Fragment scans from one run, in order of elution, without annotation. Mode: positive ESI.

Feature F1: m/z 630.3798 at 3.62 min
ProductMz & INTENSITY \\
630.3835 & 999 \\
595.4219 & 55 \\
531.3082 & 15 \\
531.2734 & 280 \\
489.3987 & 28 \\
434.2721 & 27 \\
397.2104 & 19 \\
397.1951 & 42 \\
263.1274 & 9 \\
235.1462 & 8 \\
119.0868 & 109 \\
100.1129 & 125 \\
88.1122 & 12 \\
55.0553 & 9 \\

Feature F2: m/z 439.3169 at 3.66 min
ProductMz & INTENSITY \\
439.3188 & 999 \\
421.3682 & 169 \\
379.3267 & 140 \\
376.3165 & 80 \\
250.1769 & 32 \\
247.2023 & 16 \\
239.1477 & 48 \\
177.1102 & 14 \\
149.1262 & 25 \\
123.1161 & 34 \\
97.1040 & 40 \\

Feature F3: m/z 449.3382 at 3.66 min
ProductMz & INTENSITY \\
431.3947 & 774 \\
417.3380 & 329 \\
333.2752 & 59 \\
184.0760 & 44 \\
59.0723 & 377 \\
59.0621 & 999 \\

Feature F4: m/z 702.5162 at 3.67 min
ProductMz & INTENSITY \\
702.5165 & 999 \\
661.3007 & 35 \\
642.4460 & 13 \\
617.3745 & 9 \\
423.3506 & 7 \\
391.2848 & 7 \\
381.2951 & 10 \\
309.1676 & 12 \\
184.0694 & 12 \\
177.1123 & 8 \\
177.0901 & 171 \\
133.0851 & 8 \\
133.0638 & 8 \\
89.0587 & 14 \\

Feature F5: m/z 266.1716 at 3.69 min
ProductMz & INTENSITY \\
266.1721 & 999 \\
206.0861 & 84 \\
205.0854 & 17 \\
150.0258 & 640 \\
149.0217 & 640 \\
57.0359 & 18 \\

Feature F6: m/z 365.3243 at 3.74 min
ProductMz & INTENSITY \\
365.3242 & 999 \\
347.3170 & 18 \\
291.3100 & 22 \\
291.2859 & 22 \\
282.9734 & 11 \\
203.0517 & 51 \\
185.0412 & 41 \\
135.1182 & 7 \\
109.0994 & 44 \\
88.1142 & 26 \\
63.0418 & 5 \\

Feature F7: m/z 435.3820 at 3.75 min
ProductMz & INTENSITY \\
435.3817 & 999 \\
417.3666 & 113 \\
185.1167 & 6 \\
184.0746 & 31 \\

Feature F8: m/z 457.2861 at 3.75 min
ProductMz & INTENSITY \\
457.2859 & 999 \\
415.3052 & 126 \\
401.2227 & 556 \\
397.2934 & 284 \\
355.2507 & 117 \\
345.1635 & 170 \\
341.2375 & 171 \\
341.1830 & 25 \\
337.2404 & 136 \\
323.2256 & 402 \\
303.2253 & 24 \\
289.0945 & 12 \\
173.0370 & 27 \\
155.0316 & 43 \\

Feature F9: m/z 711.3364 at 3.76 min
ProductMz & INTENSITY \\
711.3367 & 999 \\
651.3608 & 426 \\
616.0560 & 55 \\
609.3383 & 110 \\
413.2648 & 136 \\
229.1393 & 34 \\
133.0974 & 13 \\
59.0612 & 136 \\

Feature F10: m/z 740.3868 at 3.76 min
ProductMz & INTENSITY \\
740.3822 & 999 \\
653.3804 & 65 \\
522.2566 & 116 \\
382.3038 & 17 \\
304.0876 & 230 \\
219.1739 & 94 \\
203.1436 & 36 \\
184.0746 & 46 \\
152.0065 & 52 \\
88.1112 & 186 \\
88.0748 & 55 \\

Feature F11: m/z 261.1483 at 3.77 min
ProductMz & INTENSITY \\
174.1075 & 129 \\
160.0369 & 248 \\
159.0398 & 586 \\
159.0285 & 93 \\
158.9956 & 370 \\
141.0413 & 349 \\
141.0071 & 639 \\
140.0029 & 405 \\
99.9812 & 147 \\
98.9765 & 999 \\

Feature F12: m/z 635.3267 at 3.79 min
ProductMz & INTENSITY \\
635.3265 & 999 \\
618.4236 & 16 \\
579.2650 & 195 \\
575.3948 & 31 \\
523.2010 & 192 \\
467.1378 & 94 \\
361.0965 & 35 \\
279.1168 & 23 \\
271.2021 & 16 \\
250.1790 & 21 \\
241.1963 & 16 \\
219.1739 & 54 \\
215.1470 & 16 \\
163.1109 & 26 \\

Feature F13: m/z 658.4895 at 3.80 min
ProductMz & INTENSITY \\
658.4903 & 999 \\
640.4012 & 13 \\
623.4600 & 13 \\
598.4205 & 118 \\
559.3132 & 8 \\
459.2589 & 69 \\
184.0741 & 7 \\
177.0900 & 317 \\
133.0642 & 23 \\

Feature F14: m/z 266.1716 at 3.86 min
ProductMz & INTENSITY \\
266.1721 & 999 \\
224.1239 & 22 \\
206.0907 & 21 \\
150.0260 & 765 \\
149.0227 & 736 \\
137.0641 & 26 \\
122.0319 & 40 \\
115.0761 & 23 \\
87.0459 & 27 \\
65.0464 & 18 \\

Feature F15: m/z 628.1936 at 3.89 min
ProductMz & INTENSITY \\
628.1981 & 519 \\
593.1600 & 71 \\
445.1205 & 298 \\
429.0887 & 149 \\
371.1023 & 999 \\
355.0701 & 950 \\
341.0181 & 196 \\
299.0612 & 58 \\
297.0834 & 96 \\
285.0098 & 59 \\
281.0509 & 187 \\
266.9994 & 204 \\
223.0637 & 289 \\
207.0315 & 66 \\

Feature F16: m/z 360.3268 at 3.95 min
ProductMz & INTENSITY \\
360.3262 & 999 \\
343.2773 & 32 \\
343.1532 & 87 \\
302.1440 & 15 \\
240.9854 & 93 \\
214.9538 & 19 \\
163.0757 & 411 \\
156.9599 & 16 \\
127.0417 & 29 \\
122.1157 & 28 \\
122.0985 & 61 \\
105.0784 & 26 \\
105.0655 & 61 \\
105.0330 & 144 \\

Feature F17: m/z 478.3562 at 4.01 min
ProductMz & INTENSITY \\
478.3535 & 117 \\
88.1125 & 999 \\
88.0759 & 147 \\

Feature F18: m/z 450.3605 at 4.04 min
ProductMz & INTENSITY \\
433.1458 & 190 \\
167.0348 & 44 \\
149.0227 & 181 \\
88.1142 & 86 \\
74.1033 & 59 \\
60.0823 & 381 \\
60.0678 & 53 \\
60.0614 & 159 \\
59.0619 & 999 \\

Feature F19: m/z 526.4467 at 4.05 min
ProductMz & INTENSITY \\
526.4515 & 677 \\
466.3246 & 225 \\
394.1540 & 276 \\
133.0846 & 40 \\
88.1127 & 999 \\

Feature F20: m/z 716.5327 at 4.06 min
ProductMz & INTENSITY \\
716.5299 & 999 \\
699.3671 & 15 \\
656.4122 & 29 \\
503.2812 & 46 \\
391.2859 & 9 \\
326.3408 & 6 \\
184.0743 & 12 \\
177.0900 & 192 \\
133.0845 & 11 \\
133.0650 & 20 \\

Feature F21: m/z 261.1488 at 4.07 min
ProductMz & INTENSITY \\
218.0659 & 54 \\
217.1042 & 54 \\
201.0604 & 183 \\
160.0383 & 279 \\
159.9972 & 93 \\
159.0400 & 186 \\
159.0310 & 225 \\
141.0013 & 477 \\
139.9994 & 323 \\
99.9792 & 142 \\
98.9750 & 999 \\
56.9681 & 28 \\

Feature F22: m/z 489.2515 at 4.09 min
ProductMz & INTENSITY \\
489.2447 & 999 \\
395.1409 & 252 \\
377.1376 & 123 \\
335.1309 & 29 \\
335.1175 & 226 \\
317.1050 & 707 \\
291.1245 & 108 \\
273.1181 & 131 \\
222.9879 & 118 \\
204.9799 & 122 \\
160.9892 & 101 \\

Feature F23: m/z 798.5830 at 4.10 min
ProductMz & INTENSITY \\
780.5532 & 999 \\
739.4904 & 42 \\
615.4905 & 23 \\
408.3162 & 25 \\
391.2833 & 811 \\
279.1583 & 85 \\
261.1473 & 37 \\
184.0724 & 290 \\
167.0319 & 76 \\
149.0225 & 189 \\
113.1320 & 27 \\

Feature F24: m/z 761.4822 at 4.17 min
ProductMz & INTENSITY \\
761.4861 & 999 \\
744.4601 & 93 \\
688.3962 & 37 \\
219.1744 & 895 \\
203.1427 & 19 \\
184.0732 & 18 \\
179.1063 & 58 \\

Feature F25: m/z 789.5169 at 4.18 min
ProductMz & INTENSITY \\
789.5187 & 999 \\
729.3097 & 35 \\
398.2994 & 22 \\
184.0731 & 64 \\

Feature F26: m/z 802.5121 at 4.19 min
ProductMz & INTENSITY \\
802.5107 & 999 \\
785.3418 & 14 \\
784.6097 & 47 \\
784.5688 & 98 \\
784.4778 & 7 \\
743.4775 & 28 \\
619.4717 & 19 \\
584.2257 & 18 \\
557.3911 & 6 \\
413.2670 & 72 \\
184.0714 & 101 \\
102.1273 & 8 \\
59.0625 & 62 \\

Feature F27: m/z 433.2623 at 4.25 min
ProductMz & INTENSITY \\
433.2610 & 999 \\
416.2600 & 201 \\
416.2107 & 140 \\
415.3190 & 33 \\
377.0895 & 196 \\
351.2612 & 46 \\
341.2394 & 15 \\
250.1678 & 52 \\
211.1487 & 12 \\
179.0868 & 44 \\
174.1475 & 11 \\
129.0560 & 19 \\
120.0891 & 27 \\
119.0869 & 78 \\

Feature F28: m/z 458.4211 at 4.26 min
ProductMz & INTENSITY \\
458.4191 & 864 \\
441.4165 & 162 \\
441.3962 & 235 \\
441.3586 & 379 \\
441.3171 & 108 \\
423.3910 & 177 \\
398.2964 & 608 \\
377.2970 & 100 \\
315.1805 & 137 \\
187.1475 & 70 \\
173.0439 & 68 \\
88.1120 & 999 \\
88.0784 & 334 \\
59.0634 & 59 \\

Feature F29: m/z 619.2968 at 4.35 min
ProductMz & INTENSITY \\
619.2950 & 999 \\
601.4286 & 13 \\
589.2847 & 118 \\
563.2295 & 28 \\
559.2360 & 8 \\
533.2215 & 12 \\
507.1684 & 13 \\
433.3897 & 11 \\
417.2209 & 12 \\
361.1554 & 20 \\
339.2498 & 19 \\
321.2372 & 11 \\
305.0897 & 8 \\
117.0096 & 30 \\

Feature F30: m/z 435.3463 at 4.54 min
ProductMz & INTENSITY \\
435.3481 & 999 \\
418.1627 & 875 \\
351.2518 & 101 \\
337.2420 & 136 \\
309.2066 & 117 \\
295.1906 & 152 \\
293.2140 & 73 \\
281.1742 & 101 \\
277.1818 & 88 \\
229.0115 & 78 \\
193.1217 & 77 \\
177.0904 & 92 \\
167.1176 & 66 \\
153.0537 & 135 \\

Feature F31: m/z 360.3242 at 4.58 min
ProductMz & INTENSITY \\
360.3213 & 999 \\
343.3190 & 16 \\
343.1501 & 69 \\
305.0333 & 8 \\
297.1237 & 8 \\
289.0960 & 30 \\
240.9875 & 34 \\
163.0740 & 324 \\
145.0478 & 8 \\
105.0349 & 64 \\
88.1128 & 8 \\

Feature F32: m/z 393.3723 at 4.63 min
ProductMz & INTENSITY \\
393.3683 & 540 \\
281.1644 & 78 \\
280.1584 & 57 \\
267.2686 & 76 \\
263.1573 & 62 \\
169.0384 & 60 \\
168.0361 & 146 \\
167.0322 & 86 \\
151.0280 & 744 \\
150.0261 & 999 \\
149.0219 & 916 \\
109.1019 & 524 \\
71.0873 & 72 \\
67.0558 & 89 \\

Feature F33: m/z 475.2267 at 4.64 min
ProductMz & INTENSITY \\
475.2302 & 463 \\
419.1649 & 999 \\
418.1626 & 284 \\
417.1593 & 92 \\
363.1727 & 33 \\
363.1040 & 93 \\
362.1968 & 27 \\
362.0999 & 58 \\
361.0930 & 49 \\
279.1217 & 28 \\
229.0012 & 40 \\
149.0242 & 27 \\
148.0231 & 36 \\
147.0200 & 80 \\

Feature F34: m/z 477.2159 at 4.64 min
ProductMz & INTENSITY \\
477.2221 & 38 \\
435.1722 & 32 \\
417.1594 & 999 \\
361.0966 & 354 \\
335.1769 & 449 \\
305.0345 & 145 \\
279.1138 & 287 \\
271.2057 & 182 \\
243.1740 & 34 \\
223.0524 & 127 \\
215.1431 & 119 \\
213.1650 & 38 \\
159.0802 & 39 \\
147.1156 & 25 \\

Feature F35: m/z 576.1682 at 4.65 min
ProductMz & INTENSITY \\
576.1718 & 721 \\
559.4715 & 221 \\
541.4836 & 39 \\
541.4602 & 66 \\
523.4514 & 67 \\
520.1072 & 823 \\
503.2901 & 37 \\
497.0908 & 91 \\
479.0814 & 999 \\
477.5352 & 36 \\
463.0487 & 337 \\
315.0600 & 48 \\
315.0217 & 37 \\
299.0261 & 54 \\

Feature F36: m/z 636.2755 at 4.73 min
ProductMz & INTENSITY \\
621.3094 & 999 \\
619.1715 & 37 \\
565.2487 & 207 \\
509.1862 & 343 \\
453.1172 & 55 \\
397.0656 & 37 \\
335.1772 & 41 \\
279.1153 & 105 \\
241.1906 & 35 \\
223.0677 & 39 \\
223.0506 & 83 \\
219.1748 & 38 \\
184.0724 & 53 \\
147.1162 & 45 \\

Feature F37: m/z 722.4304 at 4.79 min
ProductMz & INTENSITY \\
722.4267 & 999 \\
621.3112 & 943 \\
565.2476 & 64 \\
509.1852 & 83 \\
453.1230 & 19 \\
433.1544 & 20 \\
335.1774 & 21 \\
102.1279 & 248 \\
100.1121 & 24 \\

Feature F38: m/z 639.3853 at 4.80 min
ProductMz & INTENSITY \\
622.3137 & 999 \\
566.2520 & 317 \\
565.2483 & 56 \\
510.1895 & 347 \\
509.1859 & 154 \\
454.1269 & 95 \\
453.1230 & 62 \\
336.1809 & 69 \\
335.1773 & 55 \\
280.1178 & 46 \\
279.1145 & 57 \\
272.2088 & 44 \\
271.2054 & 34 \\
223.0516 & 57 \\

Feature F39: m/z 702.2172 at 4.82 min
ProductMz & INTENSITY \\
702.2128 & 999 \\
667.1767 & 175 \\
644.2957 & 626 \\
643.2887 & 76 \\
445.1203 & 439 \\
429.0880 & 424 \\
371.1006 & 620 \\
359.0267 & 75 \\
355.0698 & 657 \\
341.0173 & 280 \\
297.0811 & 151 \\
281.0497 & 164 \\
266.9986 & 112 \\
223.0628 & 155 \\

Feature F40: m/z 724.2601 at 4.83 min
ProductMz & INTENSITY \\
724.2595 & 328 \\
683.2321 & 999 \\
667.1996 & 52 \\
623.3171 & 138 \\
622.3130 & 87 \\
621.3069 & 23 \\
184.0724 & 53 \\
103.1306 & 31 \\
102.1276 & 109 \\

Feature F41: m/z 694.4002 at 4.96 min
ProductMz & INTENSITY \\
694.4027 & 999 \\
579.5333 & 372 \\
253.2512 & 9 \\
128.9552 & 12 \\
74.0978 & 127 \\

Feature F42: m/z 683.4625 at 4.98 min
ProductMz & INTENSITY \\
683.4644 & 999 \\
643.2939 & 72 \\
624.4322 & 31 \\
623.4336 & 32 \\
623.3176 & 340 \\
622.3133 & 65 \\
621.3148 & 21 \\
567.2566 & 68 \\
566.2554 & 27 \\
511.1939 & 33 \\
510.1927 & 32 \\
500.4462 & 22 \\
264.2671 & 26 \\
59.0617 & 80 \\

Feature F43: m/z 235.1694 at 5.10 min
ProductMz & INTENSITY \\
235.1690 & 999 \\
179.1043 & 225 \\
163.0906 & 8 \\
123.0453 & 21 \\
88.0750 & 6 \\
86.0994 & 6 \\
57.0718 & 150 \\

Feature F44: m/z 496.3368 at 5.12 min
ProductMz & INTENSITY \\
496.3344 & 999 \\
479.3960 & 209 \\
478.3244 & 86 \\
441.1049 & 62 \\
414.2693 & 211 \\
406.7336 & 60 \\
406.2286 & 100 \\
348.2420 & 37 \\
283.1740 & 195 \\
184.0707 & 269 \\
162.9465 & 38 \\
133.0857 & 29 \\
124.9989 & 33 \\
104.1033 & 30 \\

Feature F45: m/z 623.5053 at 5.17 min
ProductMz & INTENSITY \\
623.5035 & 999 \\
606.3186 & 52 \\
567.2548 & 53 \\
511.1873 & 32 \\
510.2066 & 19 \\
510.1885 & 19 \\
417.1530 & 29 \\
398.2440 & 22 \\
367.2572 & 27 \\
313.2683 & 15 \\
281.1168 & 28 \\
224.0583 & 13 \\
173.1283 & 11 \\
151.1518 & 10 \\

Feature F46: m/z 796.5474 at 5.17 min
ProductMz & INTENSITY \\
796.5468 & 999 \\
778.5789 & 28 \\
737.4763 & 110 \\
698.5313 & 107 \\
693.3958 & 14 \\
639.4450 & 20 \\
638.4485 & 59 \\
613.4774 & 172 \\
520.3331 & 18 \\
244.9450 & 16 \\
184.0725 & 176 \\
162.9511 & 23 \\
86.0950 & 17 \\

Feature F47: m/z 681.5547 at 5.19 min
ProductMz & INTENSITY \\
681.5529 & 999 \\
679.3494 & 8 \\
622.4806 & 358 \\
621.3105 & 57 \\
565.2576 & 14 \\
509.1859 & 20 \\
498.4864 & 223 \\
492.4874 & 14 \\
474.4729 & 18 \\
468.4771 & 30 \\
453.1273 & 7 \\

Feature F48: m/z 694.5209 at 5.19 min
ProductMz & INTENSITY \\
694.5164 & 999 \\
665.4804 & 39 \\
664.9803 & 93 \\
654.4149 & 41 \\
610.3920 & 13 \\
579.5325 & 55 \\
498.4905 & 34 \\
493.4821 & 23 \\
492.4781 & 106 \\
475.4697 & 28 \\
474.4650 & 88 \\
448.7810 & 27 \\
346.0069 & 17 \\
280.2629 & 13 \\

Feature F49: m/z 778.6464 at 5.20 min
ProductMz & INTENSITY \\
778.6432 & 999 \\
773.5096 & 43 \\
773.4955 & 39 \\
698.5303 & 26 \\
697.5459 & 33 \\
514.4663 & 32 \\
185.0702 & 8 \\
184.0727 & 351 \\
104.1074 & 97 \\
86.0985 & 8 \\

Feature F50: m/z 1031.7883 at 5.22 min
ProductMz & INTENSITY \\
1031.7889 & 999 \\
1028.9780 & 45 \\
1028.4462 & 18 \\
837.4890 & 66 \\
786.0459 & 21 \\
695.0212 & 61 \\
694.5406 & 10 \\
694.5150 & 117 \\
665.4828 & 10 \\
664.9836 & 22 \\
474.4694 & 12 \\
198.0902 & 19 \\
184.0747 & 22 \\

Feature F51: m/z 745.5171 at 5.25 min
ProductMz & INTENSITY \\
745.5159 & 371 \\
713.4904 & 999 \\
689.4034 & 63 \\
686.4698 & 20 \\
686.4425 & 29 \\
633.3337 & 47 \\
220.1777 & 36 \\
219.1734 & 63 \\
184.0722 & 47 \\

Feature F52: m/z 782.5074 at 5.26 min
ProductMz & INTENSITY \\
782.5128 & 999 \\
764.5591 & 192 \\
724.5455 & 53 \\
723.4859 & 33 \\
697.5246 & 235 \\
638.4510 & 89 \\
599.4941 & 26 \\
564.3420 & 93 \\
514.4573 & 38 \\
346.1752 & 63 \\
303.1710 & 26 \\
260.1634 & 59 \\
219.1738 & 76 \\
184.0728 & 181 \\

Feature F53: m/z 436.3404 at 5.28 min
ProductMz & INTENSITY \\
436.3461 & 999 \\
391.3079 & 117 \\
391.2866 & 505 \\
377.1335 & 38 \\
167.0330 & 225 \\
149.0229 & 887 \\

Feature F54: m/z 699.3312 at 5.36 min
ProductMz & INTENSITY \\
681.5515 & 92 \\
654.4503 & 344 \\
640.4604 & 999 \\
639.4685 & 148 \\
639.4481 & 30 \\
516.4743 & 606 \\
515.4683 & 133 \\
421.3257 & 132 \\
184.0725 & 356 \\
120.0917 & 38 \\
119.0868 & 150 \\
86.0985 & 33 \\

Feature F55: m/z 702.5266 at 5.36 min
ProductMz & INTENSITY \\
700.3064 & 23 \\
684.5556 & 46 \\
185.0764 & 267 \\
184.0735 & 999 \\
125.0000 & 35 \\

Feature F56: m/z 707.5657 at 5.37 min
ProductMz & INTENSITY \\
707.5689 & 999 \\
705.2748 & 6 \\
677.9941 & 7 \\
648.4949 & 308 \\
524.5037 & 181 \\
518.4949 & 17 \\
500.4867 & 24 \\
494.4900 & 24 \\
185.0760 & 21 \\
184.0738 & 66 \\

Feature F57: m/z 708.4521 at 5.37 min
ProductMz & INTENSITY \\
708.4537 & 999 \\
679.0013 & 22 \\
649.5009 & 625 \\
648.4985 & 88 \\
621.3495 & 293 \\
525.5052 & 378 \\
524.5060 & 83 \\
519.5039 & 52 \\
501.4965 & 49 \\
500.4922 & 21 \\
495.5013 & 47 \\
494.4885 & 44 \\
88.1122 & 149 \\

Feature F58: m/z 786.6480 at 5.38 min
ProductMz & INTENSITY \\
786.6501 & 999 \\
768.5887 & 66 \\
727.5062 & 8 \\
727.4366 & 10 \\
723.5378 & 12 \\
715.5714 & 39 \\
642.4218 & 12 \\
568.3412 & 30 \\
350.1728 & 61 \\
219.1741 & 22 \\
198.0884 & 38 \\
185.0750 & 7 \\
184.0731 & 118 \\
86.0969 & 67 \\

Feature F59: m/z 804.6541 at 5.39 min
ProductMz & INTENSITY \\
804.6633 & 999 \\
787.4935 & 14 \\
786.5981 & 143 \\
745.4818 & 83 \\
724.5413 & 16 \\
723.5428 & 40 \\
722.4239 & 13 \\
664.4658 & 31 \\
621.4894 & 80 \\
414.2692 & 31 \\
413.2679 & 32 \\
185.0759 & 30 \\
184.0732 & 217 \\
104.1076 & 56 \\

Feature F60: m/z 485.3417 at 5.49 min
ProductMz & INTENSITY \\
485.3431 & 999 \\
467.4474 & 34 \\
467.3488 & 140 \\
59.0628 & 20 \\

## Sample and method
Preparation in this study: Serum lipid extraction.
Run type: pooled QC
Method: LC-QTOF positive mode
Data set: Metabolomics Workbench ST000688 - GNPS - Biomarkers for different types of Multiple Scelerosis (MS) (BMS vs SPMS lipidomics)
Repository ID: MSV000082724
